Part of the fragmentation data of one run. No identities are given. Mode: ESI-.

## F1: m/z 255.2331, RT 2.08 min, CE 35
255.2331 | 100
255.1895 | 1
255.2894 | 1
255.1384 | 1

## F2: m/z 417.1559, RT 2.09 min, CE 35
135.0442 | 100

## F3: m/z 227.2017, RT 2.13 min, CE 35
227.2015 | 100
227.1109 | 1
227.2386 | 1
227.1543 | 1
227.2798 | 1

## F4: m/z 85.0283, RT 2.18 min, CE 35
66.2788 | 100
68.1701 | 99
69.9485 | 98
72.0722 | 91

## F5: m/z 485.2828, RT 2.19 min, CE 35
485.2828 | 100
53.9216 | 5
53.9187 | 1

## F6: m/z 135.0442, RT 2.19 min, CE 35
135.0442 | 100
91.0542 | 56
108.0206 | 4
107.0490 | 3

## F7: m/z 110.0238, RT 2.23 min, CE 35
83.0492 | 100
58.9964 | 36
51.9152 | 35
55.9596 | 29

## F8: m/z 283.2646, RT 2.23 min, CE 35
283.2646 | 100
135.0443 | 1

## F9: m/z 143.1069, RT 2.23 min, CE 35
143.1068 | 100
99.0440 | 1

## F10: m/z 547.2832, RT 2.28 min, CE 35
485.2827 | 100
53.9216 | 5

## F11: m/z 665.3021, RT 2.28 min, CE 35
485.2830 | 100
53.9216 | 5

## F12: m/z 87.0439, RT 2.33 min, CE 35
73.0283 | 100
87.0441 | 25
73.0102 | 22
59.0127 | 11
71.0129 | 10
57.0335 | 8
57.0276 | 7

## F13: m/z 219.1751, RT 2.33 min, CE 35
219.1753 | 100
119.0702 | 1

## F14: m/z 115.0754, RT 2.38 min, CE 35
115.0754 | 100
71.0126 | 16
68.9944 | 1
101.9802 | 1
71.0488 | 1
106.9803 | 1

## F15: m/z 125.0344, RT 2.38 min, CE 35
125.0343 | 100
81.0334 | 75
63.0261 | 10
66.9878 | 10

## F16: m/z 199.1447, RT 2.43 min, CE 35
181.1340 | 100
128.9958 | 10

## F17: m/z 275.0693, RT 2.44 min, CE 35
62.9629 | 100
93.0334 | 62
151.0158 | 53
275.0691 | 32
80.9735 | 16
181.0263 | 13
121.0286 | 4

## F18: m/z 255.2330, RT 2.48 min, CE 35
255.2332 | 100
255.3329 | 1
255.1188 | 1
255.2785 | 1

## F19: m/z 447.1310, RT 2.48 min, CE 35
121.0285 | 100
165.0186 | 96
447.1345 | 89
135.0442 | 8

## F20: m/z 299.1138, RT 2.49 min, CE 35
135.0442 | 100

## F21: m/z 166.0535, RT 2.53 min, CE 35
166.0536 | 100
79.9561 | 35
80.9639 | 3

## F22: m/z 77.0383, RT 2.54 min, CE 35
70.2547 | 100
55.2007 | 81
54.9890 | 81

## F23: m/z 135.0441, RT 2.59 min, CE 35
135.0441 | 100
91.0542 | 41
108.0204 | 4
91.0292 | 3
107.0491 | 2

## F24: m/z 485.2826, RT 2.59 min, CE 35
485.2828 | 100
53.9216 | 5
53.9187 | 1
469.2514 | 1

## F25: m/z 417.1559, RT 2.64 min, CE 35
135.0441 | 100
242.9828 | 5

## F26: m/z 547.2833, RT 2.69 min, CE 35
485.2828 | 100
53.9216 | 5

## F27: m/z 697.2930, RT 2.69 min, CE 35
60.9919 | 100
486.2869 | 7
297.1256 | 6

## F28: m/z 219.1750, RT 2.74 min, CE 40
219.1753 | 100
87.0075 | 1
129.0550 | 1

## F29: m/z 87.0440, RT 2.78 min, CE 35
87.0440 | 100
87.0227 | 2
87.0686 | 1

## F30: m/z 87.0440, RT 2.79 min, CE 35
73.0283 | 100
87.0441 | 82
71.0127 | 78
73.0101 | 43
63.0797 | 36
72.9608 | 36

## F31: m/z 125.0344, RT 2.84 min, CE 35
96.9590 | 100
125.0345 | 75
81.0332 | 17
94.8850 | 7

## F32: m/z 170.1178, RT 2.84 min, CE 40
170.1181 | 100
142.1227 | 85
126.0913 | 59
152.1062 | 29
108.0807 | 26
153.0909 | 26
117.9451 | 26
153.9194 | 24
151.9442 | 23

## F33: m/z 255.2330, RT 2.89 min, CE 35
255.2332 | 100
255.1216 | 1

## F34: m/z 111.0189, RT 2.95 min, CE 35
111.0190 | 100
67.0177 | 19
73.8868 | 3
69.0334 | 3
68.0129 | 3
64.0244 | 3

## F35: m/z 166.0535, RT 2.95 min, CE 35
166.0536 | 100
79.9561 | 33
80.9639 | 3
122.0239 | 2

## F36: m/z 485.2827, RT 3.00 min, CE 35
485.2828 | 100
53.9216 | 5
53.9187 | 1
469.2492 | 1

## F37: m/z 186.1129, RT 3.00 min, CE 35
125.0962 | 100
186.1131 | 83
87.0441 | 18
142.1227 | 8
97.0647 | 6
115.9605 | 5

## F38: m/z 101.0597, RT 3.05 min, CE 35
57.0334 | 100
59.0127 | 27
85.0284 | 5
59.0491 | 5

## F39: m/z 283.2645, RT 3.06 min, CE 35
283.2646 | 100
135.0444 | 1

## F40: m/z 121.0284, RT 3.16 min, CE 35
121.0285 | 100
93.0334 | 6
108.0207 | 3
77.0385 | 2
97.0386 | 2
99.1006 | 2

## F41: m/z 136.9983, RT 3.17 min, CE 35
65.9973 | 100
136.9984 | 79
94.9795 | 14
93.0446 | 11
65.0133 | 5

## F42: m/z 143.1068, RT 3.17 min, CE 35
143.1068 | 100
99.0439 | 6
99.0077 | 2
78.9987 | 1
97.0646 | 1
57.0331 | 1
99.0793 | 1

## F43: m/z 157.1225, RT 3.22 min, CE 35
157.1226 | 100
90.9701 | 9
113.0598 | 8
95.0489 | 2
52.9925 | 1

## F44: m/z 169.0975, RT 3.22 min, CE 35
169.0973 | 100
150.9882 | 16
125.0963 | 14
125.0348 | 10
78.9578 | 9
71.0125 | 9
87.9481 | 5
64.9249 | 5
50.0194 | 4

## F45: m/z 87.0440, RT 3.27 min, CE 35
87.0440 | 100
87.0216 | 2
87.0077 | 1
87.0691 | 1

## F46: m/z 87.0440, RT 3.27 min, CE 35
59.0126 | 100
73.0105 | 68
73.0282 | 64
71.0125 | 62
54.9506 | 45

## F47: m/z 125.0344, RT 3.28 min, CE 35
125.0347 | 100
81.0333 | 37
96.9590 | 37

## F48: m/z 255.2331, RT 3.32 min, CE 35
255.2332 | 100
255.1211 | 1
255.2760 | 1
255.2895 | 1

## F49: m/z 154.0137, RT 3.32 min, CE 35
111.0078 | 100
111.0192 | 60
97.9997 | 51
111.0802 | 20
111.0265 | 17
83.0128 | 15
111.0434 | 12
95.9253 | 11

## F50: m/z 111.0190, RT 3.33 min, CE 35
68.9946 | 100
69.0333 | 26
85.0284 | 9
86.1139 | 7
96.0180 | 6

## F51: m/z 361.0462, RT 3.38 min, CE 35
151.0163 | 100
263.2126 | 43
80.9645 | 42
174.9201 | 40
71.9504 | 35
50.0163 | 30

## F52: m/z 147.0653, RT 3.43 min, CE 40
147.0656 | 100
87.0074 | 31
57.0334 | 27
101.0596 | 27
59.0124 | 24
71.0491 | 20
85.0283 | 20
71.0126 | 19

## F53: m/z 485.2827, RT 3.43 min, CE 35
485.2827 | 100
53.9216 | 5
88.0393 | 3
218.1033 | 1
53.9187 | 1
146.0814 | 1
311.1710 | 1

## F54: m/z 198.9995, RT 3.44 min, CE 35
128.9959 | 100
181.1340 | 33
68.9945 | 26
58.9927 | 21
146.9868 | 15
115.0585 | 4

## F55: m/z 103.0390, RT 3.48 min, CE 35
103.0389 | 100
57.0334 | 52
59.0126 | 8
85.0284 | 3
101.0232 | 2

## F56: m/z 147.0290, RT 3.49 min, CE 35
59.0126 | 100
101.0596 | 71
147.0287 | 46
85.0285 | 44
87.0072 | 34
64.9062 | 19

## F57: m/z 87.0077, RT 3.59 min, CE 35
87.0076 | 100
59.0126 | 6
59.9838 | 4

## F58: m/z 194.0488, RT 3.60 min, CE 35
176.9284 | 100
136.0063 | 73
137.0090 | 71
78.9578 | 60
80.9639 | 38
165.0311 | 37
176.8946 | 33

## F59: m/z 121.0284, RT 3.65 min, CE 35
121.0285 | 100
93.0335 | 5
108.0213 | 2

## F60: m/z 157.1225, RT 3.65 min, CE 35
157.1227 | 100
113.0598 | 26
90.9702 | 9
69.0333 | 2
139.0758 | 2
104.1059 | 2
120.8317 | 2
124.0429 | 2

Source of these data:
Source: Mus musculus
Mass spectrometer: Thermo Q Exactive Orbitrap
Preparation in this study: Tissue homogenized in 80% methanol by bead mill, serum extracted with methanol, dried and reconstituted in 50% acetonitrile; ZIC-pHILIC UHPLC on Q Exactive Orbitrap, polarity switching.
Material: fetal heart
Health: diabetic pregnancy (hyperglycemic)
Treatment: 13C-glucose infusion of dam for 3 hours
Genotype: Akita diabetic dam
Time: embryonic day 10
Study: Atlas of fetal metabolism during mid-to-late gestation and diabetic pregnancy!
